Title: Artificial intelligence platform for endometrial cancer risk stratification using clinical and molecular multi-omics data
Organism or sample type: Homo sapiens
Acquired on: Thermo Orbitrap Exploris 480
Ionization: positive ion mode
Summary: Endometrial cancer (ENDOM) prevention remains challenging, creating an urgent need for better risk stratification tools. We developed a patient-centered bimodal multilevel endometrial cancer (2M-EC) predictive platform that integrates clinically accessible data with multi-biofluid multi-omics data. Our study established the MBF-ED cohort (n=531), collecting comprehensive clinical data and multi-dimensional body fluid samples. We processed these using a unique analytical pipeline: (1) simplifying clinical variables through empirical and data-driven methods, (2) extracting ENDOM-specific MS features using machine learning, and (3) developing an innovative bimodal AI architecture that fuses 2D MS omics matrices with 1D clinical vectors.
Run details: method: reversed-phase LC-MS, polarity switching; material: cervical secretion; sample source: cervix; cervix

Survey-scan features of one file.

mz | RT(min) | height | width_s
183.012 | 10.96 | 4.6e5 | 9
183.062 | 10.96 | 3.4e5 | 8
124.024 | 10.97 | 2.4e6 | 12
165.051 | 10.97 | 2.1e6 | 13
249.002 | 10.97 | 4.6e5 | 12
222.967 | 10.97 | 4.4e5 | 11
165.001 | 10.97 | 3.8e5 | 16
83.038 | 10.97 | 3.6e5 | 8
70.013 | 10.98 | 1.9e6 | 3
84.081 | 10.98 | 1.3e6 | 7
304.970 | 10.98 | 1.2e6 | 13
112.978 | 10.98 | 8.4e5 | 14
282.014 | 10.98 | 7.0e5 | 14
282.975 | 10.98 | 4.6e5 | 10
266.975 | 10.98 | 4.3e5 | 11
181.029 | 10.99 | 3.8e6 | 10
200.059 | 10.99 | 3.5e6 | 10
158.049 | 10.99 | 3.2e6 | 9
82.537 | 10.99 | 2.3e6 | 10
97.991 | 10.99 | 2.1e6 | 17
297.991 | 10.99 | 1.6e6 | 12
81.521 | 10.99 | 9.8e5 | 26
426.988 | 10.99 | 9.1e5 | 15
203.113 | 10.99 | 7.7e5 | 11
364.978 | 10.99 | 7.1e5 | 13
330.969 | 10.99 | 6.8e5 | 11
298.953 | 10.99 | 6.7e5 | 13
317.022 | 10.99 | 6.3e5 | 10
300.024 | 10.99 | 5.9e5 | 17
360.958 | 10.99 | 5.5e5 | 19
175.064 | 10.99 | 5.2e5 | 11
177.080 | 10.99 | 5.1e5 | 11
219.091 | 10.99 | 4.9e5 | 13
248.005 | 10.99 | 4.7e5 | 15
222.005 | 10.99 | 4.2e5 | 7
414.954 | 10.99 | 4.2e5 | 19
139.018 | 10.99 | 3.9e5 | 26
486.996 | 10.99 | 3.8e5 | 13
446.981 | 10.99 | 3.6e5 | 11
162.005 | 10.99 | 3.5e5 | 19
274.976 | 11.00 | 3.8e6 | 36
90.526 | 11.00 | 3.1e6 | 31
420.971 | 11.00 | 3.0e6 | 13
198.989 | 11.00 | 2.9e6 | 17
380.956 | 11.00 | 1.1e6 | 12
176.023 | 11.00 | 1.1e6 | 29
154.977 | 11.00 | 1.1e6 | 9
292.986 | 11.00 | 9.7e5 | 36
404.993 | 11.00 | 9.6e5 | 14
99.531 | 11.00 | 7.5e5 | 21
356.978 | 11.00 | 7.2e5 | 13
496.957 | 11.00 | 5.8e5 | 11
301.045 | 11.00 | 5.2e5 | 13
319.055 | 11.00 | 4.5e5 | 9
316.002 | 11.00 | 4.2e5 | 11
102.034 | 11.00 | 3.8e5 | 7
173.023 | 11.00 | 3.6e5 | 27
248.966 | 11.00 | 3.5e5 | 12
172.988 | 11.00 | 3.5e5 | 5
538.945 | 11.00 | 3.4e5 | 9
256.965 | 11.01 | 2.8e6 | 30
322.990 | 11.01 | 1.7e6 | 14
192.008 | 11.01 | 6.9e5 | 9
462.959 | 11.01 | 6.5e5 | 13
100.510 | 11.01 | 5.6e5 | 22
341.001 | 11.01 | 5.2e5 | 17
233.054 | 11.01 | 4.8e5 | 6
135.033 | 11.01 | 4.5e5 | 13
191.010 | 11.01 | 3.9e5 | 8
456.942 | 11.01 | 3.5e5 | 10
190.012 | 11.03 | 1.7e6 | 9
502.974 | 11.03 | 1.1e6 | 13
248.066 | 11.03 | 7.8e5 | 9
143.995 | 11.03 | 7.6e5 | 22
508.990 | 11.03 | 5.0e5 | 15
281.952 | 11.03 | 4.9e5 | 11
199.999 | 11.03 | 4.3e5 | 8
584.977 | 11.03 | 4.3e5 | 13
544.962 | 11.03 | 3.6e5 | 15
315.964 | 11.03 | 3.4e5 | 11
199.001 | 11.04 | 1.6e6 | 12
176.983 | 11.04 | 1.3e6 | 13
280.954 | 11.04 | 1.0e6 | 11
362.957 | 11.04 | 7.0e5 | 11
356.940 | 11.04 | 6.6e5 | 9
158.973 | 11.05 | 1.8e6 | 12
99.512 | 11.05 | 1.3e6 | 23
139.988 | 11.05 | 7.6e5 | 12
172.985 | 11.05 | 5.0e5 | 19
292.948 | 11.05 | 4.6e5 | 17
155.995 | 11.05 | 4.0e5 | 12
282.950 | 11.05 | 3.6e5 | 11
277.993 | 11.06 | 1.2e6 | 44
353.978 | 11.06 | 5.5e5 | 36
100.011 | 11.06 | 4.3e5 | 9
262.015 | 11.07 | 4.0e5 | 35
235.944 | 11.07 | 3.8e5 | 14
104.107 | 11.08 | 2.1e6 | 4
155.013 | 11.08 | 8.7e5 | 25
70.013 | 11.09 | 2.7e6 | 7
